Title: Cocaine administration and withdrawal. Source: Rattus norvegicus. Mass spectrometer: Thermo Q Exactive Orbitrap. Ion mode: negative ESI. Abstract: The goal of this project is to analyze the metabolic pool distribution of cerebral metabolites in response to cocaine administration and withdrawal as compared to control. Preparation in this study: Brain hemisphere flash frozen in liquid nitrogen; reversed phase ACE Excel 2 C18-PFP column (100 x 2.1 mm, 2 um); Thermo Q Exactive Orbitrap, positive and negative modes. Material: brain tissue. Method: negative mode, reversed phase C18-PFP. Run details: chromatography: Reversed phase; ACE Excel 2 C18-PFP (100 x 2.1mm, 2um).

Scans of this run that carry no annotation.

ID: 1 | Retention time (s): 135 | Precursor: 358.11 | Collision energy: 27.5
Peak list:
[122.03 999]
[195.09 303]
[194.04 238]
[196.14 25]
$$$$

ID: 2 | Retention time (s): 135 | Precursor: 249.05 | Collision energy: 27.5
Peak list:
[130.97 999]
[174.02 87]
[113.07 39]
[205.16 36]
[74.06 25]
$$$$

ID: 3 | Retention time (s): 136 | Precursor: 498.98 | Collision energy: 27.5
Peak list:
[249.04 999]
$$$$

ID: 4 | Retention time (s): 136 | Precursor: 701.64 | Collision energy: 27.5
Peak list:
[692.47 999]
[590.04 609]
[683.69 316]
[670.55 295]
[677.51 145]
[590.95 96]
[568.06 90]
[671.38 50]
[661.47 45]
[693.39 42]
$$$$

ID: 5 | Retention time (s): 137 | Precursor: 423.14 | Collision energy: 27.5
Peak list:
[217.10 999]
[379.14 400]
[218.10 89]
[261.05 69]
[380.20 44]
$$$$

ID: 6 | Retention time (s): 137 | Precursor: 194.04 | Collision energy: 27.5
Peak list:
[122.97 999]
[194.04 670]
[134.98 222]
[124.05 70]
[122.04 66]
$$$$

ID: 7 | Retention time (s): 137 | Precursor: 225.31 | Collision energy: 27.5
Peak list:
[82.93 999]
[207.11 437]
[143.03 207]
[80.99 159]
[124.98 91]
[83.98 66]
[207.93 64]
[180.98 44]
[225.62 21]
$$$$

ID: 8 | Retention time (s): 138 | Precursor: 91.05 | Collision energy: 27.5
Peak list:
[90.93 999]
[70.92 84]
[58.91 52]
[88.99 26]
$$$$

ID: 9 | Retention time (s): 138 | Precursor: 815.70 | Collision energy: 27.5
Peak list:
[797.66 999]
[784.63 950]
[806.52 573]
[793.69 241]
[785.45 188]
[798.46 140]
[776.21 85]
[788.32 64]
[791.59 58]
[426.26 53]
$$$$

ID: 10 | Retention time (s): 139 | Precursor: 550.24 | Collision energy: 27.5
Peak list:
[520.31 999]
[532.16 675]
[521.32 280]
[316.23 252]
[445.18 155]
[505.24 134]
[334.29 111]
[475.22 110]
[533.24 108]
[317.23 84]
$$$$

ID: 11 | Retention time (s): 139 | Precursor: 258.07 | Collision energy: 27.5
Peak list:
[199.06 999]
[240.23 111]
[178.02 41]
[170.03 36]
[74.04 28]
[145.10 25]
[214.16 21]
$$$$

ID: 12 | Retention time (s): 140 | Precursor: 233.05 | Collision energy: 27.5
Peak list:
[161.99 999]
[163.12 145]
[216.09 39]
[174.08 33]
[204.23 27]
[215.07 27]
[164.04 26]
[189.98 22]
[203.47 21]
$$$$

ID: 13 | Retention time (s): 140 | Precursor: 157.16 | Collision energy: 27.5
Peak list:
[157.05 999]
[112.87 84]
[138.92 36]
[113.92 25]
[128.08 25]
[129.04 15]
[127.00 11]
[97.00 10]
[124.96 8]
[101.07 8]
$$$$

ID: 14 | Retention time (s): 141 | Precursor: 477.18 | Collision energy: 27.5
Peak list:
[377.11 999]
[378.19 129]
$$$$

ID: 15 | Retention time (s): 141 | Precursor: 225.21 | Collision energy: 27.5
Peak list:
[83.04 999]
[207.09 551]
[142.97 207]
[80.94 135]
[125.06 88]
[84.00 87]
[192.02 74]
[193.15 55]
[208.22 51]
[208.91 29]
$$$$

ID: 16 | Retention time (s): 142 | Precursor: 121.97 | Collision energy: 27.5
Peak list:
[121.99 999]
[78.02 117]
[76.88 17]
$$$$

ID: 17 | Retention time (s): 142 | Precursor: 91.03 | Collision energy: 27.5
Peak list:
[90.93 999]
[70.98 87]
[58.98 67]
[88.95 38]
$$$$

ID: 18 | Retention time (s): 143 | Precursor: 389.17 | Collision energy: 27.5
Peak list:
[309.11 999]
[307.12 877]
[233.10 320]
[263.15 221]
[308.21 188]
[310.22 173]
[277.12 165]
[289.15 157]
[265.06 86]
[374.06 60]
$$$$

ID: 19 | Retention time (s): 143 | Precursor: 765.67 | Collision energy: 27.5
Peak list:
[654.16 999]
[756.46 732]
[747.62 645]
[735.09 329]
[734.37 209]
[654.99 164]
[632.03 149]
[742.27 107]
[748.59 83]
[644.97 78]
$$$$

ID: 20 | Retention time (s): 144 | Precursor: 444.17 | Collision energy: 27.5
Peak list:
[400.13 999]
[427.02 651]
[383.11 329]
[192.01 235]
[206.99 119]
[401.21 61]
[190.04 53]
[428.09 44]
[283.19 40]
[235.78 29]
$$$$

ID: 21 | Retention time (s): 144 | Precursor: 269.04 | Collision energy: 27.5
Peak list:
[251.01 999]
[224.96 396]
[130.99 322]
[255.16 291]
[194.05 87]
[207.08 67]
[181.11 33]
[241.07 33]
[252.14 29]
[226.17 22]
$$$$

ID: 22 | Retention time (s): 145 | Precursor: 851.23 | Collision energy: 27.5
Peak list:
[820.20 999]
[833.23 715]
[842.06 320]
[829.21 246]
[741.02 229]
[821.00 205]
[834.10 117]
[499.21 95]
[750.07 77]
[811.70 61]
$$$$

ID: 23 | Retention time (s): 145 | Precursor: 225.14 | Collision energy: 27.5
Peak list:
[191.97 999]
[82.92 223]
[193.07 138]
[207.06 106]
[142.99 60]
[81.01 40]
[181.01 30]
$$$$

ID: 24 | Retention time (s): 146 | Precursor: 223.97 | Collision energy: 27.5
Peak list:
[191.97 999]
$$$$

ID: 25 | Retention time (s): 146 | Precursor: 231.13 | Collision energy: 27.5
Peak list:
[155.94 999]
[74.01 751]
[157.02 98]
[187.11 86]
[188.07 80]
[212.99 75]
[213.94 22]
$$$$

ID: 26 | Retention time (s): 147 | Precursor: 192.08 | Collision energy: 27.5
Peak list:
[149.95 999]
[192.01 620]
[174.07 290]
[121.02 104]
[132.96 97]
[151.04 91]
[148.89 49]
[164.97 47]
[174.93 24]
$$$$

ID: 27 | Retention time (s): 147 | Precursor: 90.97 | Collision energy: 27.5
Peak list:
[90.85 999]
[70.99 97]
[59.00 48]
[89.05 35]
$$$$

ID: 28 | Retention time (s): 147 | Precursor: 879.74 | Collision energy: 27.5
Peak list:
[849.18 999]
[861.42 846]
[862.22 842]
[848.49 823]
[857.80 407]
[870.51 325]
[858.78 175]
[852.96 164]
[839.70 151]
[863.04 119]
$$$$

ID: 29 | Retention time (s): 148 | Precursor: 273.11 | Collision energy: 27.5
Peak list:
[229.13 999]
$$$$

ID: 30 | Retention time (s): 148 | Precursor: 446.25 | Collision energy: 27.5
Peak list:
[366.20 999]
[364.11 170]
[367.19 159]
[334.09 67]
[402.11 39]
[429.08 30]
[428.16 29]
[335.21 28]
[403.16 22]
[365.18 21]
$$$$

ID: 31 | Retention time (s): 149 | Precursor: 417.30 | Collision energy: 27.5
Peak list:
[399.19 999]
[373.29 967]
[371.26 795]
[355.19 488]
[372.21 446]
[341.16 353]
[370.27 350]
[354.10 326]
[340.18 300]
[337.10 269]
$$$$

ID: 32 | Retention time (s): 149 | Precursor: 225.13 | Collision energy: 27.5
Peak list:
[82.95 999]
[207.10 665]
[143.07 244]
[192.09 231]
[80.87 147]
[125.04 111]
[208.06 46]
[181.07 44]
[193.01 28]
[209.06 27]
$$$$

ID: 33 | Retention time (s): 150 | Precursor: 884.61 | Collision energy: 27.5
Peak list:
[773.70 999]
[764.58 291]
[865.55 80]
[765.42 63]
[866.52 47]
[755.64 45]
[756.47 28]
[861.60 20]
$$$$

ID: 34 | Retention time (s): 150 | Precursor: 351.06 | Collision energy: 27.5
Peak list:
[307.04 999]
[263.08 279]
[308.09 152]
[289.07 149]
[332.99 146]
[334.10 31]
[279.10 28]
$$$$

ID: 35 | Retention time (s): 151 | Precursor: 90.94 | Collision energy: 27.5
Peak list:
[90.97 999]
[58.92 67]
[71.05 65]
[89.02 36]
$$$$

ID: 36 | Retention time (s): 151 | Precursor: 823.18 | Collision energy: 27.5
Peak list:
[813.62 999]
[791.69 903]
[804.67 828]
[800.68 326]
[792.60 316]
[805.63 201]
[795.67 118]
[782.73 104]
[801.67 68]
[814.59 53]
$$$$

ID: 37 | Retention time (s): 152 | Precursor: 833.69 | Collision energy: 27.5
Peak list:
[802.61 999]
[811.64 665]
[803.46 326]
[824.44 285]
[816.08 280]
[815.42 215]
[812.61 175]
[816.74 165]
[780.97 83]
[793.59 80]
$$$$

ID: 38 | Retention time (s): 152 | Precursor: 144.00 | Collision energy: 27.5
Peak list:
[144.01 999]
[124.97 9]
[99.05 9]
$$$$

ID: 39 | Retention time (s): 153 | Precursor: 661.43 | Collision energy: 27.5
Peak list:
[639.43 999]
[630.43 240]
[640.48 107]
[652.28 57]
[581.77 50]
[582.49 49]
[643.09 45]
[646.54 43]
[567.16 38]
[597.49 36]
$$$$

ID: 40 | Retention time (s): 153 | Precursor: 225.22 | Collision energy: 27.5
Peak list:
[82.98 999]
[207.10 596]
[143.08 204]
[80.95 158]
[192.10 86]
[125.01 66]
[208.13 54]
[181.08 36]
[82.11 32]
[84.03 31]
$$$$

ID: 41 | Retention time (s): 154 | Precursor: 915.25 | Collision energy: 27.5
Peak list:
[884.72 999]
[884.01 526]
[896.87 517]
[897.48 460]
[893.29 280]
[898.21 245]
[804.93 237]
[875.14 163]
[905.92 148]
[885.47 121]
$$$$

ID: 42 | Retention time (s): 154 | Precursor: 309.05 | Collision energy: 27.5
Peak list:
[265.05 999]
[266.20 23]
$$$$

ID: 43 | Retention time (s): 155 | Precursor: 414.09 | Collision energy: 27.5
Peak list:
[397.10 999]
[341.09 474]
[396.32 326]
[353.20 282]
[190.01 155]
[355.13 69]
[294.18 43]
[334.17 41]
[293.18 39]
[352.44 38]
$$$$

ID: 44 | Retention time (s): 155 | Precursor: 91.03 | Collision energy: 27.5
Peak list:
[90.89 999]
[70.88 73]
[59.03 55]
[88.89 30]
$$$$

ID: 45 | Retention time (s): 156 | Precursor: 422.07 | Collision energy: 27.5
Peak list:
[405.03 999]
[378.02 360]
[334.16 70]
[406.01 51]
[379.16 23]
$$$$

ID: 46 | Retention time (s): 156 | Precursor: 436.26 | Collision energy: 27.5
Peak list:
[419.10 999]
[420.19 218]
[360.00 72]
[341.21 63]
[377.00 48]
[245.10 34]
[363.18 21]
$$$$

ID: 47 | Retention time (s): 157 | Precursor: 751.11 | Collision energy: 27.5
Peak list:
[741.87 999]
[504.22 763]
[733.50 609]
[732.68 489]
[720.16 395]
[728.94 233]
[742.50 191]
[720.84 186]
[474.25 148]
[727.30 145]
$$$$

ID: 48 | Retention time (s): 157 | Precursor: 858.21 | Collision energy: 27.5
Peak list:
[827.22 999]
[840.24 752]
[849.03 253]
[827.98 183]
[836.71 174]
[835.90 150]
[841.04 132]
[748.55 128]
[747.88 113]
[818.15 89]
$$$$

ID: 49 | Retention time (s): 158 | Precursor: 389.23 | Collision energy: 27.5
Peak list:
[307.15 999]
[263.07 331]
[308.10 164]
[289.16 132]
[248.02 66]
[264.18 63]
[245.11 55]
[195.06 44]
[231.06 44]
[292.13 39]
$$$$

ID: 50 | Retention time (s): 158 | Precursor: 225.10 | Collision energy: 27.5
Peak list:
[83.03 999]
[207.06 556]
[143.09 249]
[81.02 150]
[125.03 81]
[208.18 43]
[192.04 26]
[181.02 26]
$$$$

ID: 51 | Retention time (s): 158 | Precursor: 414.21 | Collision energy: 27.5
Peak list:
[397.13 999]
[341.11 479]
[355.16 432]
[353.03 311]
[396.31 270]
[338.09 189]
[190.04 137]
[398.18 130]
[342.03 96]
[354.21 66]
$$$$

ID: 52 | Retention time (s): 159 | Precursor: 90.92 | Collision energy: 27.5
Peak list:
[90.99 999]
[70.87 88]
[58.98 78]
[88.94 43]
$$$$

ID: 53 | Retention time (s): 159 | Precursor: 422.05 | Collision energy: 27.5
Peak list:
[405.04 999]
[378.10 277]
[334.19 61]
[377.48 45]
[406.17 28]
$$$$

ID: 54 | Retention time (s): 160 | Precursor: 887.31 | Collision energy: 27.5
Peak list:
[855.77 999]
[868.70 963]
[877.62 530]
[869.63 276]
[856.65 259]
[864.74 211]
[846.67 110]
[865.55 76]
[859.40 58]
[833.92 57]
$$$$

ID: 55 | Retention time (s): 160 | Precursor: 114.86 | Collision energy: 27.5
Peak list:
[114.97 999]
[97.05 18]
[70.95 10]
$$$$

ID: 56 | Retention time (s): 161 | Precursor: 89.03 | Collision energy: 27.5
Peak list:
[88.87 999]
[71.10 8]
$$$$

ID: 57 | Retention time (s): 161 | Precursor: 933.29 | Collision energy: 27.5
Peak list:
[901.78 999]
[914.67 517]
[923.68 352]
[902.69 259]
[915.50 255]
[911.64 227]
[910.67 210]
[740.91 80]
[916.18 70]
[912.37 61]
$$$$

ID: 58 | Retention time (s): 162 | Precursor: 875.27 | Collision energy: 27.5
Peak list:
[844.60 999]
[857.70 812]
[843.84 656]
[865.99 544]
[856.99 490]
[853.09 291]
[764.84 188]
[853.85 162]
[765.51 153]
[835.28 124]
$$$$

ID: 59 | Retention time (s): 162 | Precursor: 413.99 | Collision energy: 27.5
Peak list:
[355.03 999]
[338.15 337]
[397.07 130]
[396.32 88]
[341.05 54]
[176.03 50]
[353.07 38]
[282.15 30]
[190.11 27]
[337.17 24]
$$$$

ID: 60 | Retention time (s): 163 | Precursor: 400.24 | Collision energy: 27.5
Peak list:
[383.04 999]
[192.06 432]
[207.02 191]
[190.10 95]
$$$$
